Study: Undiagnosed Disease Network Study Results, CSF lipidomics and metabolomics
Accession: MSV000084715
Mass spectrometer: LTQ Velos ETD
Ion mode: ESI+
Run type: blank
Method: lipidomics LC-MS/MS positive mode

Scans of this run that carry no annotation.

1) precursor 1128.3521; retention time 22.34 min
| n | m/z | интенсивность |
| :-: | :-: | :-: |
| 1 | 832.072 | 187 |
| 2 | 905.242 | 222 |
| 3 | 966.012 | 673 |
| 4 | 1040.337 | 246 |
| 5 | 1043.773 | 460 |
| 6 | 1068.059 | 313 |
| 7 | 1071.094 | 308 |
| 8 | 1075.196 | 214 |
| 9 | 1085.236 | 261 |
| 10 | 1110.886 | 999 |

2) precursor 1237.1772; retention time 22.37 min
| n | m/z | интенсивность |
| :-: | :-: | :-: |
| 1 | 1027.176 | 51 |
| 2 | 1101.108 | 263 |
| 3 | 1115.107 | 237 |
| 4 | 1131.271 | 117 |
| 5 | 1189.139 | 999 |
| 6 | 1202.415 | 57 |
| 7 | 1203.295 | 387 |
| 8 | 1205.075 | 428 |
| 9 | 1220.573 | 187 |
| 10 | 1221.221 | 646 |

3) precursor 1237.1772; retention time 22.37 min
| n | m/z | интенсивность |
| :-: | :-: | :-: |
| 1 | 1012.218 | 46 |
| 2 | 1099.227 | 68 |
| 3 | 1100.177 | 394 |
| 4 | 1113.203 | 65 |
| 5 | 1114.107 | 361 |
| 6 | 1188.064 | 999 |
| 7 | 1202.109 | 371 |
| 8 | 1204.093 | 495 |
| 9 | 1219.566 | 251 |
| 10 | 1220.220 | 619 |

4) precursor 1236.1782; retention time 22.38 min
| n | m/z | интенсивность |
| :-: | :-: | :-: |
| 1 | 1011.171 | 35 |
| 2 | 1025.144 | 65 |
| 3 | 1099.185 | 387 |
| 4 | 1113.109 | 224 |
| 5 | 1129.282 | 125 |
| 6 | 1187.100 | 999 |
| 7 | 1201.189 | 364 |
| 8 | 1203.108 | 619 |
| 9 | 1217.732 | 32 |
| 10 | 1219.089 | 844 |

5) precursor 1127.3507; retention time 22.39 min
| n | m/z | интенсивность |
| :-: | :-: | :-: |
| 1 | 965.294 | 264 |
| 2 | 973.141 | 100 |
| 3 | 985.755 | 93 |
| 4 | 1039.161 | 999 |
| 5 | 1042.345 | 213 |
| 6 | 1065.824 | 156 |
| 7 | 1069.799 | 103 |
| 8 | 1091.943 | 174 |
| 9 | 1109.321 | 192 |
| 10 | 1110.007 | 157 |

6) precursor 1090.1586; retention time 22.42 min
| n | m/z | интенсивность |
| :-: | :-: | :-: |
| 1 | 886.082 | 34 |
| 2 | 957.702 | 39 |
| 3 | 969.124 | 33 |
| 4 | 1005.383 | 40 |
| 5 | 1055.416 | 55 |
| 6 | 1057.107 | 651 |
| 7 | 1071.869 | 35 |
| 8 | 1073.123 | 999 |

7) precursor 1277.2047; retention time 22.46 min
| n | m/z | интенсивность |
| :-: | :-: | :-: |
| 1 | 517.144 | 385 |
| 2 | 790.210 | 346 |
| 3 | 967.643 | 481 |
| 4 | 1096.702 | 357 |
| 5 | 1129.134 | 796 |
| 6 | 1159.998 | 532 |
| 7 | 1162.876 | 311 |
| 8 | 1187.596 | 338 |
| 9 | 1190.218 | 999 |
| 10 | 1216.346 | 767 |

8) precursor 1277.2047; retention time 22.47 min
| n | m/z | интенсивность |
| :-: | :-: | :-: |
| 1 | 1114.058 | 259 |
| 2 | 1114.877 | 626 |
| 3 | 1189.117 | 999 |
| 4 | 1193.654 | 489 |
| 5 | 1217.513 | 334 |
| 6 | 1222.969 | 257 |
| 7 | 1227.013 | 314 |
| 8 | 1242.142 | 384 |
| 9 | 1258.834 | 259 |
| 10 | 1268.667 | 254 |

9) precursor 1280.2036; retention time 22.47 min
| n | m/z | интенсивность |
| :-: | :-: | :-: |
| 1 | 684.045 | 676 |
| 2 | 1025.521 | 636 |
| 3 | 1118.171 | 892 |
| 4 | 1127.785 | 627 |
| 5 | 1177.178 | 621 |
| 6 | 1195.752 | 915 |
| 7 | 1237.707 | 999 |
| 8 | 1241.317 | 832 |
| 9 | 1242.108 | 789 |
| 10 | 1245.126 | 753 |

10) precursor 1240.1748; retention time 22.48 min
| n | m/z | интенсивность |
| :-: | :-: | :-: |
| 1 | 1102.111 | 74 |
| 2 | 1103.176 | 227 |
| 3 | 1117.209 | 106 |
| 4 | 1190.320 | 116 |
| 5 | 1191.126 | 547 |
| 6 | 1205.103 | 83 |
| 7 | 1205.923 | 54 |
| 8 | 1207.137 | 999 |
| 9 | 1222.609 | 413 |
| 10 | 1223.286 | 335 |

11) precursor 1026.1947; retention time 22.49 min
| n | m/z | интенсивность |
| :-: | :-: | :-: |
| 1 | 147.066 | 255 |
| 2 | 149.045 | 859 |
| 3 | 221.085 | 531 |
| 4 | 460.952 | 281 |
| 5 | 534.971 | 296 |
| 6 | 594.938 | 310 |
| 7 | 595.938 | 371 |
| 8 | 728.924 | 549 |
| 9 | 729.924 | 999 |
| 10 | 743.977 | 254 |

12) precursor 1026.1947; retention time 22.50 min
| n | m/z | интенсивность |
| :-: | :-: | :-: |
| 1 | 905.112 | 41 |
| 2 | 906.062 | 151 |
| 3 | 993.248 | 267 |
| 4 | 994.135 | 999 |
| 5 | 1009.401 | 94 |
| 6 | 1010.141 | 242 |

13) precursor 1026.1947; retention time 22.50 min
| n | m/z | интенсивность |
| :-: | :-: | :-: |
| 1 | 149.045 | 636 |
| 2 | 221.085 | 472 |
| 3 | 281.052 | 204 |
| 4 | 400.985 | 268 |
| 5 | 460.952 | 304 |
| 6 | 534.972 | 329 |
| 7 | 594.939 | 485 |
| 8 | 654.905 | 304 |
| 9 | 728.924 | 999 |
| 10 | 742.978 | 258 |

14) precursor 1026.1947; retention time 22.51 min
| n | m/z | интенсивность |
| :-: | :-: | :-: |
| 1 | 905.114 | 153 |
| 2 | 993.140 | 999 |
| 3 | 1009.154 | 241 |

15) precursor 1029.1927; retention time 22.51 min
| n | m/z | интенсивность |
| :-: | :-: | :-: |
| 1 | 147.066 | 271 |
| 2 | 149.045 | 999 |
| 3 | 221.085 | 575 |
| 4 | 536.970 | 279 |
| 5 | 596.938 | 330 |
| 6 | 597.935 | 245 |
| 7 | 729.926 | 373 |
| 8 | 730.923 | 753 |
| 9 | 731.922 | 877 |
| 10 | 745.976 | 248 |

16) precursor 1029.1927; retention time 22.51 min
| n | m/z | интенсивность |
| :-: | :-: | :-: |
| 1 | 907.156 | 44 |
| 2 | 908.078 | 125 |
| 3 | 995.237 | 309 |
| 4 | 996.161 | 999 |
| 5 | 1011.112 | 93 |
| 6 | 1012.134 | 278 |

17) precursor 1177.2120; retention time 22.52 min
| n | m/z | интенсивность |
| :-: | :-: | :-: |
| 1 | 967.103 | 56 |
| 2 | 1041.113 | 249 |
| 3 | 1055.163 | 135 |
| 4 | 1128.485 | 86 |
| 5 | 1129.221 | 517 |
| 6 | 1142.015 | 53 |
| 7 | 1143.209 | 999 |
| 8 | 1145.231 | 147 |
| 9 | 1160.602 | 110 |
| 10 | 1161.240 | 502 |

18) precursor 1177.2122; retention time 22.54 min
| n | m/z | интенсивность |
| :-: | :-: | :-: |
| 1 | 966.152 | 87 |
| 2 | 1039.120 | 85 |
| 3 | 1040.164 | 415 |
| 4 | 1054.100 | 128 |
| 5 | 1128.057 | 739 |
| 6 | 1141.627 | 242 |
| 7 | 1142.294 | 999 |
| 8 | 1144.201 | 229 |
| 9 | 1159.438 | 187 |
| 10 | 1160.171 | 719 |

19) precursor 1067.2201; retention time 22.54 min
| n | m/z | интенсивность |
| :-: | :-: | :-: |
| 1 | 748.512 | 445 |
| 2 | 752.404 | 548 |
| 3 | 825.835 | 427 |
| 4 | 841.912 | 261 |
| 5 | 877.611 | 210 |
| 6 | 905.164 | 208 |
| 7 | 983.177 | 466 |
| 8 | 983.936 | 263 |
| 9 | 1023.769 | 329 |
| 10 | 1051.597 | 999 |

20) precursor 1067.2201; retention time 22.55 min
| n | m/z | интенсивность |
| :-: | :-: | :-: |
| 1 | 872.244 | 747 |
| 2 | 905.359 | 710 |
| 3 | 907.021 | 521 |
| 4 | 979.523 | 999 |
| 5 | 990.815 | 411 |
| 6 | 1007.005 | 366 |
| 7 | 1021.914 | 802 |
| 8 | 1023.795 | 754 |
| 9 | 1031.372 | 552 |
| 10 | 1049.081 | 580 |

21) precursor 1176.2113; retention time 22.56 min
| n | m/z | интенсивность |
| :-: | :-: | :-: |
| 1 | 951.104 | 43 |
| 2 | 965.024 | 85 |
| 3 | 1039.072 | 392 |
| 4 | 1053.131 | 163 |
| 5 | 1127.094 | 750 |
| 6 | 1141.107 | 999 |
| 7 | 1141.893 | 43 |
| 8 | 1143.149 | 209 |
| 9 | 1157.752 | 55 |
| 10 | 1159.121 | 591 |

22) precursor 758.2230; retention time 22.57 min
| n | m/z | интенсивность |
| :-: | :-: | :-: |
| 1 | 149.045 | 546 |
| 2 | 221.085 | 475 |
| 3 | 225.044 | 255 |
| 4 | 281.052 | 999 |
| 5 | 299.063 | 632 |
| 6 | 341.019 | 697 |
| 7 | 355.071 | 442 |
| 8 | 359.030 | 483 |
| 9 | 415.038 | 563 |
| 10 | 429.090 | 177 |

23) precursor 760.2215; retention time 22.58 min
| n | m/z | интенсивность |
| :-: | :-: | :-: |
| 1 | 149.045 | 820 |
| 2 | 221.085 | 564 |
| 3 | 281.052 | 999 |
| 4 | 282.052 | 431 |
| 5 | 299.062 | 682 |
| 6 | 341.019 | 634 |
| 7 | 342.019 | 366 |
| 8 | 355.071 | 360 |
| 9 | 359.030 | 408 |
| 10 | 417.036 | 376 |

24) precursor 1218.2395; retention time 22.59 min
| n | m/z | интенсивность |
| :-: | :-: | :-: |
| 1 | 839.487 | 625 |
| 2 | 1021.847 | 608 |
| 3 | 1115.034 | 585 |
| 4 | 1131.396 | 633 |
| 5 | 1138.196 | 374 |
| 6 | 1159.288 | 641 |
| 7 | 1161.694 | 439 |
| 8 | 1178.023 | 801 |
| 9 | 1187.216 | 525 |
| 10 | 1201.255 | 999 |

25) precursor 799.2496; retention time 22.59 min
| n | m/z | интенсивность |
| :-: | :-: | :-: |
| 1 | 116.114 | 414 |
| 2 | 257.171 | 522 |
| 3 | 295.068 | 999 |
| 4 | 329.363 | 536 |
| 5 | 351.414 | 445 |
| 6 | 415.147 | 545 |
| 7 | 439.123 | 480 |
| 8 | 440.725 | 511 |
| 9 | 465.163 | 535 |
| 10 | 679.189 | 519 |

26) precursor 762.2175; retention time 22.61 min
| n | m/z | интенсивность |
| :-: | :-: | :-: |
| 1 | 149.045 | 999 |
| 2 | 221.085 | 549 |
| 3 | 281.052 | 802 |
| 4 | 282.052 | 624 |
| 5 | 283.049 | 817 |
| 6 | 299.062 | 523 |
| 7 | 301.060 | 498 |
| 8 | 342.019 | 455 |
| 9 | 343.017 | 651 |
| 10 | 417.036 | 528 |

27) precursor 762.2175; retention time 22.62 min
| n | m/z | интенсивность |
| :-: | :-: | :-: |
| 1 | 281.068 | 696 |
| 2 | 282.026 | 537 |
| 3 | 283.041 | 824 |
| 4 | 283.988 | 317 |
| 5 | 431.076 | 615 |
| 6 | 432.042 | 356 |
| 7 | 504.135 | 433 |
| 8 | 505.080 | 959 |
| 9 | 506.079 | 999 |
| 10 | 507.084 | 845 |

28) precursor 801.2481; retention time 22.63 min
| n | m/z | интенсивность |
| :-: | :-: | :-: |
| 1 | 298.191 | 273 |
| 2 | 547.277 | 93 |
| 3 | 548.298 | 999 |
| 4 | 549.176 | 159 |
| 5 | 571.431 | 190 |
| 6 | 697.180 | 193 |
| 7 | 716.158 | 537 |
| 8 | 753.453 | 259 |
| 9 | 782.980 | 950 |
| 10 | 783.871 | 277 |

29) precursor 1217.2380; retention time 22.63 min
| n | m/z | интенсивность |
| :-: | :-: | :-: |
| 1 | 489.422 | 579 |
| 2 | 900.318 | 388 |
| 3 | 1040.115 | 759 |
| 4 | 1046.162 | 317 |
| 5 | 1068.493 | 999 |
| 6 | 1105.061 | 304 |
| 7 | 1130.184 | 609 |
| 8 | 1175.466 | 698 |
| 9 | 1179.268 | 647 |
| 10 | 1200.581 | 407 |

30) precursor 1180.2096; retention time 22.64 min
| n | m/z | интенсивность |
| :-: | :-: | :-: |
| 1 | 969.159 | 98 |
| 2 | 1042.266 | 107 |
| 3 | 1043.164 | 433 |
| 4 | 1057.023 | 99 |
| 5 | 1073.306 | 67 |
| 6 | 1130.097 | 82 |
| 7 | 1131.185 | 549 |
| 8 | 1145.199 | 999 |
| 9 | 1147.235 | 131 |
| 10 | 1163.183 | 237 |

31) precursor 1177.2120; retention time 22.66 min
| n | m/z | интенсивность |
| :-: | :-: | :-: |
| 1 | 968.196 | 72 |
| 2 | 1041.206 | 72 |
| 3 | 1042.154 | 340 |
| 4 | 1056.307 | 89 |
| 5 | 1072.323 | 107 |
| 6 | 1129.751 | 119 |
| 7 | 1130.370 | 433 |
| 8 | 1144.114 | 999 |
| 9 | 1146.025 | 146 |
| 10 | 1162.219 | 264 |

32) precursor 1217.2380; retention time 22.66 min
| n | m/z | интенсивность |
| :-: | :-: | :-: |
| 1 | 914.423 | 437 |
| 2 | 1038.967 | 485 |
| 3 | 1104.621 | 662 |
| 4 | 1117.325 | 741 |
| 5 | 1129.124 | 963 |
| 6 | 1134.140 | 911 |
| 7 | 1145.139 | 401 |
| 8 | 1157.226 | 658 |
| 9 | 1179.141 | 409 |
| 10 | 1199.835 | 999 |

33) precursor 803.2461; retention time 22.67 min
| n | m/z | интенсивность |
| :-: | :-: | :-: |
| 1 | 357.117 | 431 |
| 2 | 371.413 | 333 |
| 3 | 401.199 | 237 |
| 4 | 461.021 | 389 |
| 5 | 487.428 | 256 |
| 6 | 615.573 | 243 |
| 7 | 699.146 | 285 |
| 8 | 714.855 | 999 |
| 9 | 784.634 | 483 |
| 10 | 787.059 | 293 |

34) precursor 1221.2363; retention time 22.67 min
| n | m/z | интенсивность |
| :-: | :-: | :-: |
| 1 | 618.495 | 410 |
| 2 | 711.613 | 383 |
| 3 | 916.539 | 410 |
| 4 | 1011.539 | 624 |
| 5 | 1129.345 | 388 |
| 6 | 1132.957 | 435 |
| 7 | 1135.467 | 357 |
| 8 | 1170.149 | 598 |
| 9 | 1178.401 | 999 |
| 10 | 1202.670 | 658 |

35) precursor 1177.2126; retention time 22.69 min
| n | m/z | интенсивность |
| :-: | :-: | :-: |
| 1 | 1039.989 | 54 |
| 2 | 1041.124 | 356 |
| 3 | 1055.198 | 85 |
| 4 | 1071.241 | 124 |
| 5 | 1128.127 | 64 |
| 6 | 1129.087 | 357 |
| 7 | 1143.056 | 999 |
| 8 | 1145.068 | 163 |
| 9 | 1160.433 | 42 |
| 10 | 1161.264 | 113 |

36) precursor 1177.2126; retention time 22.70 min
| n | m/z | интенсивность |
| :-: | :-: | :-: |
| 1 | 952.194 | 68 |
| 2 | 966.119 | 66 |
| 3 | 1040.135 | 438 |
| 4 | 1054.069 | 119 |
| 5 | 1070.173 | 110 |
| 6 | 1128.132 | 457 |
| 7 | 1141.588 | 192 |
| 8 | 1142.340 | 999 |
| 9 | 1144.066 | 185 |
| 10 | 1160.306 | 102 |

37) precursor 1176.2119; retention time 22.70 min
| n | m/z | интенсивность |
| :-: | :-: | :-: |
| 1 | 831.098 | 31 |
| 2 | 951.044 | 66 |
| 3 | 965.103 | 63 |
| 4 | 1039.033 | 391 |
| 5 | 1053.129 | 119 |
| 6 | 1069.201 | 78 |
| 7 | 1127.035 | 532 |
| 8 | 1141.117 | 999 |
| 9 | 1143.015 | 138 |
| 10 | 1159.142 | 176 |

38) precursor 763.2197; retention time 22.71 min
| n | m/z | интенсивность |
| :-: | :-: | :-: |
| 1 | 149.045 | 999 |
| 2 | 151.042 | 869 |
| 3 | 223.081 | 461 |
| 4 | 283.049 | 962 |
| 5 | 284.048 | 548 |
| 6 | 301.060 | 731 |
| 7 | 343.017 | 673 |
| 8 | 344.017 | 472 |
| 9 | 345.014 | 574 |
| 10 | 419.033 | 559 |

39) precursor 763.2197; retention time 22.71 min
| n | m/z | интенсивность |
| :-: | :-: | :-: |
| 1 | 282.071 | 277 |
| 2 | 283.067 | 678 |
| 3 | 284.026 | 374 |
| 4 | 285.064 | 316 |
| 5 | 433.130 | 458 |
| 6 | 505.157 | 306 |
| 7 | 506.253 | 446 |
| 8 | 507.184 | 999 |
| 9 | 508.153 | 462 |
| 10 | 509.148 | 507 |

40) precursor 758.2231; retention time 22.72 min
| n | m/z | интенсивность |
| :-: | :-: | :-: |
| 1 | 147.066 | 167 |
| 2 | 149.045 | 586 |
| 3 | 221.085 | 465 |
| 4 | 225.043 | 240 |
| 5 | 281.052 | 999 |
| 6 | 299.062 | 605 |
| 7 | 341.019 | 723 |
| 8 | 355.071 | 437 |
| 9 | 359.029 | 470 |
| 10 | 415.038 | 529 |

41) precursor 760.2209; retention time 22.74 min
| n | m/z | интенсивность |
| :-: | :-: | :-: |
| 1 | 149.045 | 894 |
| 2 | 221.085 | 623 |
| 3 | 225.043 | 379 |
| 4 | 281.052 | 999 |
| 5 | 282.052 | 461 |
| 6 | 299.062 | 680 |
| 7 | 341.018 | 621 |
| 8 | 343.016 | 485 |
| 9 | 359.029 | 399 |
| 10 | 417.035 | 413 |

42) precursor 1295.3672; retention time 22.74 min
| n | m/z | интенсивность |
| :-: | :-: | :-: |
| 1 | 355.115 | 189 |
| 2 | 356.129 | 102 |
| 3 | 357.131 | 122 |
| 4 | 429.113 | 294 |
| 5 | 430.211 | 126 |
| 6 | 431.106 | 153 |
| 7 | 503.097 | 107 |
| 8 | 504.250 | 205 |
| 9 | 1259.997 | 256 |
| 10 | 1261.245 | 999 |

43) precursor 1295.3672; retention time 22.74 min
| n | m/z | интенсивность |
| :-: | :-: | :-: |
| 1 | 341.130 | 107 |
| 2 | 355.070 | 305 |
| 3 | 429.154 | 290 |
| 4 | 430.171 | 155 |
| 5 | 503.315 | 211 |
| 6 | 504.211 | 164 |
| 7 | 1242.913 | 113 |
| 8 | 1258.553 | 96 |
| 9 | 1259.728 | 425 |
| 10 | 1260.438 | 999 |

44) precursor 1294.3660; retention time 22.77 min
| n | m/z | интенсивность |
| :-: | :-: | :-: |
| 1 | 281.177 | 80 |
| 2 | 341.116 | 90 |
| 3 | 355.135 | 418 |
| 4 | 371.230 | 81 |
| 5 | 429.141 | 624 |
| 6 | 503.195 | 466 |
| 7 | 577.220 | 100 |
| 8 | 1257.329 | 201 |
| 9 | 1258.589 | 655 |
| 10 | 1259.359 | 999 |

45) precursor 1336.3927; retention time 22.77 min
| n | m/z | интенсивность |
| :-: | :-: | :-: |
| 1 | 449.029 | 99 |
| 2 | 579.424 | 221 |
| 3 | 892.103 | 211 |
| 4 | 1039.671 | 318 |
| 5 | 1086.799 | 118 |
| 6 | 1115.360 | 390 |
| 7 | 1175.320 | 120 |
| 8 | 1246.317 | 146 |
| 9 | 1249.420 | 999 |

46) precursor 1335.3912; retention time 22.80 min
| n | m/z | интенсивность |
| :-: | :-: | :-: |
| 1 | 965.290 | 263 |
| 2 | 1078.473 | 272 |
| 3 | 1158.918 | 228 |
| 4 | 1182.305 | 538 |
| 5 | 1227.221 | 223 |
| 6 | 1247.112 | 999 |
| 7 | 1276.861 | 197 |
| 8 | 1300.050 | 269 |
| 9 | 1305.756 | 296 |
| 10 | 1317.227 | 201 |

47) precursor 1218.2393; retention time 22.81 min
| n | m/z | интенсивность |
| :-: | :-: | :-: |
| 1 | 1115.119 | 390 |
| 2 | 1129.799 | 569 |
| 3 | 1131.269 | 406 |
| 4 | 1175.866 | 422 |
| 5 | 1183.696 | 494 |
| 6 | 1189.467 | 413 |
| 7 | 1197.112 | 744 |
| 8 | 1199.485 | 815 |
| 9 | 1201.451 | 839 |
| 10 | 1214.333 | 999 |

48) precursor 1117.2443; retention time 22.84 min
| n | m/z | интенсивность |
| :-: | :-: | :-: |
| 1 | 819.158 | 109 |
| 2 | 907.143 | 123 |
| 3 | 981.028 | 224 |
| 4 | 995.122 | 473 |
| 5 | 1010.298 | 133 |
| 6 | 1011.136 | 152 |
| 7 | 1068.915 | 681 |
| 8 | 1075.925 | 182 |
| 9 | 1085.144 | 314 |
| 10 | 1101.198 | 999 |

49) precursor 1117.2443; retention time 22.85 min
| n | m/z | интенсивность |
| :-: | :-: | :-: |
| 1 | 980.170 | 360 |
| 2 | 994.019 | 999 |
| 3 | 1009.534 | 127 |
| 4 | 1029.010 | 172 |
| 5 | 1068.252 | 721 |
| 6 | 1075.566 | 132 |
| 7 | 1082.369 | 256 |
| 8 | 1084.145 | 200 |
| 9 | 1099.282 | 266 |
| 10 | 1100.229 | 469 |

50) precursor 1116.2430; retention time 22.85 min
| n | m/z | интенсивность |
| :-: | :-: | :-: |
| 1 | 890.925 | 97 |
| 2 | 979.053 | 472 |
| 3 | 993.096 | 508 |
| 4 | 1009.229 | 148 |
| 5 | 1027.998 | 115 |
| 6 | 1066.999 | 719 |
| 7 | 1080.989 | 404 |
| 8 | 1082.622 | 122 |
| 9 | 1083.345 | 248 |
| 10 | 1099.066 | 999 |

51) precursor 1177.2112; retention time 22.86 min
| n | m/z | интенсивность |
| :-: | :-: | :-: |
| 1 | 953.293 | 83 |
| 2 | 1041.395 | 202 |
| 3 | 1055.496 | 107 |
| 4 | 1071.262 | 164 |
| 5 | 1129.293 | 558 |
| 6 | 1142.313 | 161 |
| 7 | 1143.360 | 288 |
| 8 | 1145.260 | 142 |
| 9 | 1160.232 | 174 |
| 10 | 1161.235 | 999 |

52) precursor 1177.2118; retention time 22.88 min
| n | m/z | интенсивность |
| :-: | :-: | :-: |
| 1 | 1015.768 | 132 |
| 2 | 1040.096 | 221 |
| 3 | 1054.277 | 82 |
| 4 | 1069.909 | 234 |
| 5 | 1127.406 | 190 |
| 6 | 1128.356 | 209 |
| 7 | 1142.127 | 285 |
| 8 | 1144.321 | 190 |
| 9 | 1159.266 | 258 |
| 10 | 1160.313 | 999 |

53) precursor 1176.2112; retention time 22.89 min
| n | m/z | интенсивность |
| :-: | :-: | :-: |
| 1 | 965.134 | 84 |
| 2 | 1039.068 | 78 |
| 3 | 1069.182 | 104 |
| 4 | 1088.034 | 69 |
| 5 | 1126.307 | 54 |
| 6 | 1127.211 | 167 |
| 7 | 1141.277 | 201 |
| 8 | 1142.439 | 51 |
| 9 | 1158.062 | 173 |
| 10 | 1159.211 | 999 |

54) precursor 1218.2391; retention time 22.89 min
| n | m/z | интенсивность |
| :-: | :-: | :-: |
| 1 | 786.003 | 367 |
| 2 | 792.774 | 286 |
| 3 | 921.163 | 292 |
| 4 | 951.102 | 432 |
| 5 | 982.877 | 398 |
| 6 | 1052.683 | 261 |
| 7 | 1130.123 | 999 |
| 8 | 1159.227 | 399 |
| 9 | 1200.437 | 267 |
| 10 | 1201.367 | 364 |

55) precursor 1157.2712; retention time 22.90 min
| n | m/z | интенсивность |
| :-: | :-: | :-: |
| 1 | 974.185 | 261 |
| 2 | 1025.621 | 612 |
| 3 | 1064.055 | 296 |
| 4 | 1068.368 | 318 |
| 5 | 1073.616 | 400 |
| 6 | 1097.857 | 430 |
| 7 | 1100.081 | 512 |
| 8 | 1114.778 | 428 |
| 9 | 1139.960 | 999 |
| 10 | 1140.763 | 383 |

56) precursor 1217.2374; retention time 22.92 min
| n | m/z | интенсивность |
| :-: | :-: | :-: |
| 1 | 659.265 | 232 |
| 2 | 745.767 | 223 |
| 3 | 822.900 | 283 |
| 4 | 1091.469 | 208 |
| 5 | 1114.865 | 382 |
| 6 | 1125.145 | 232 |
| 7 | 1128.325 | 241 |
| 8 | 1129.257 | 999 |
| 9 | 1156.666 | 432 |
| 10 | 1203.127 | 409 |

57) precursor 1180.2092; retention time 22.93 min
| n | m/z | интенсивность |
| :-: | :-: | :-: |
| 1 | 834.554 | 928 |
| 2 | 993.983 | 574 |
| 3 | 1022.885 | 373 |
| 4 | 1057.292 | 439 |
| 5 | 1092.887 | 999 |
| 6 | 1120.232 | 451 |
| 7 | 1122.468 | 620 |
| 8 | 1129.995 | 321 |
| 9 | 1147.514 | 575 |
| 10 | 1161.916 | 581 |

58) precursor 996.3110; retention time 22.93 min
| n | m/z | интенсивность |
| :-: | :-: | :-: |
| 1 | 149.045 | 152 |
| 2 | 223.064 | 101 |
| 3 | 225.044 | 123 |
| 4 | 267.000 | 219 |
| 5 | 281.052 | 342 |
| 6 | 285.010 | 372 |
| 7 | 299.062 | 237 |
| 8 | 341.019 | 461 |
| 9 | 355.071 | 999 |
| 10 | 359.030 | 315 |

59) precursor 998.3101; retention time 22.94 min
| n | m/z | интенсивность |
| :-: | :-: | :-: |
| 1 | 266.999 | 278 |
| 2 | 281.052 | 410 |
| 3 | 285.010 | 466 |
| 4 | 299.063 | 247 |
| 5 | 341.018 | 565 |
| 6 | 343.016 | 196 |
| 7 | 355.071 | 999 |
| 8 | 356.072 | 506 |
| 9 | 357.069 | 429 |
| 10 | 359.029 | 368 |

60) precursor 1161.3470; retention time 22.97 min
| n | m/z | интенсивность |
| :-: | :-: | :-: |
| 1 | 281.226 | 368 |
| 2 | 357.397 | 160 |
| 3 | 429.959 | 275 |
| 4 | 431.193 | 232 |
| 5 | 503.111 | 220 |
| 6 | 916.069 | 164 |
| 7 | 1077.402 | 160 |
| 8 | 1112.592 | 291 |
| 9 | 1113.261 | 999 |
| 10 | 1146.158 | 449 |
